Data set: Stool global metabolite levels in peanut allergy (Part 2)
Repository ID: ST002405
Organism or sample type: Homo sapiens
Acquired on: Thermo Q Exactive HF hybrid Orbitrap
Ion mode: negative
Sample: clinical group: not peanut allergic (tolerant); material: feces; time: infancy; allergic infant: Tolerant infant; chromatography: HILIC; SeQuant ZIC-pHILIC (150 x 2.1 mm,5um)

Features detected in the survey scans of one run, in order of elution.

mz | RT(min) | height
89.008 | 13.99 | 5.3e4
131.071 | 13.99 | 5.2e4
117.055 | 14.01 | 4.4e4
657.165 | 14.03 | 5.7e4
111.019 | 14.03 | 4.6e4
275.089 | 14.05 | 5.7e4
624.145 | 14.05 | 5.3e4
122.967 | 14.09 | 1.1e5
89.008 | 14.09 | 5.3e4
89.038 | 14.09 | 4.3e4
94.963 | 14.09 | 3.8e4
222.914 | 14.16 | 4.0e4
665.215 | 14.16 | 3.8e4
111.019 | 14.18 | 4.1e4
94.996 | 14.18 | 3.7e4
140.965 | 14.18 | 3.6e4
166.957 | 14.20 | 1.3e5
188.939 | 14.20 | 1.1e5
203.056 | 14.20 | 6.5e4
93.000 | 14.20 | 4.9e4
115.039 | 14.20 | 4.3e4
90.027 | 14.22 | 8.3e4
113.035 | 14.25 | 3.7e4
117.055 | 14.27 | 3.9e4
157.123 | 14.29 | 1.4e5
146.965 | 14.29 | 1.2e5
203.103 | 14.29 | 9.2e4
156.943 | 14.29 | 8.8e4
87.008 | 14.29 | 6.6e4
162.960 | 14.29 | 5.5e4
403.121 | 14.29 | 5.5e4
340.125 | 14.31 | 1.2e5
228.932 | 14.31 | 5.3e4
89.039 | 14.33 | 5.6e4
151.039 | 14.33 | 4.8e4
105.935 | 14.40 | 3.9e4
96.976 | 14.42 | 4.3e4
111.019 | 14.44 | 4.6e4
100.039 | 14.46 | 5.1e4
129.055 | 14.52 | 4.3e4
143.118 | 14.54 | 2.4e5
134.961 | 14.54 | 5.7e4
184.968 | 14.54 | 5.7e4
89.008 | 14.54 | 5.6e4
145.050 | 14.54 | 4.5e4
94.963 | 14.54 | 3.9e4
101.023 | 14.58 | 1.0e5
156.943 | 14.58 | 8.7e4
121.029 | 14.61 | 1.3e5
91.039 | 14.61 | 4.2e4
203.019 | 14.63 | 1.9e5
443.048 | 14.63 | 6.0e4
117.055 | 14.63 | 5.1e4
105.935 | 14.65 | 4.0e4
89.038 | 14.69 | 4.9e4
96.969 | 14.75 | 2.0e5
91.039 | 14.77 | 4.1e4
235.953 | 14.83 | 6.5e4
246.062 | 14.86 | 5.1e4
96.976 | 14.90 | 8.9e4
168.981 | 14.90 | 6.1e4
129.055 | 14.90 | 4.4e4
128.035 | 14.90 | 4.4e4
94.963 | 14.90 | 4.2e4
91.039 | 14.92 | 5.8e4
252.915 | 14.92 | 4.6e4
270.925 | 14.92 | 4.0e4
314.877 | 14.94 | 6.6e4
852.298 | 14.94 | 5.4e4
336.859 | 14.96 | 9.2e4
97.958 | 14.96 | 6.2e4
214.969 | 14.96 | 6.0e4
93.000 | 14.96 | 4.6e4
117.055 | 14.96 | 4.5e4
140.966 | 14.96 | 4.2e4
103.998 | 14.96 | 4.1e4
174.937 | 14.98 | 1.1e5
195.926 | 14.98 | 7.6e4
152.917 | 14.98 | 6.0e4
128.034 | 14.98 | 4.1e4
136.952 | 14.98 | 3.9e4
96.976 | 15.00 | 2.5e5
238.891 | 15.00 | 1.0e5
89.039 | 15.00 | 6.5e4
180.942 | 15.00 | 6.4e4
472.566 | 15.00 | 4.4e4
456.808 | 15.00 | 3.9e4
94.997 | 15.00 | 3.7e4
168.963 | 15.02 | 1.2e5
260.873 | 15.02 | 5.7e4
288.987 | 15.02 | 5.5e4
232.046 | 15.02 | 5.4e4
129.019 | 15.02 | 4.2e4
98.965 | 15.02 | 3.6e4
294.993 | 15.06 | 4.8e4
158.934 | 15.08 | 1.4e5
111.008 | 15.08 | 9.0e4
224.906 | 15.08 | 6.2e4
145.050 | 15.08 | 5.0e4
116.928 | 15.08 | 4.2e4
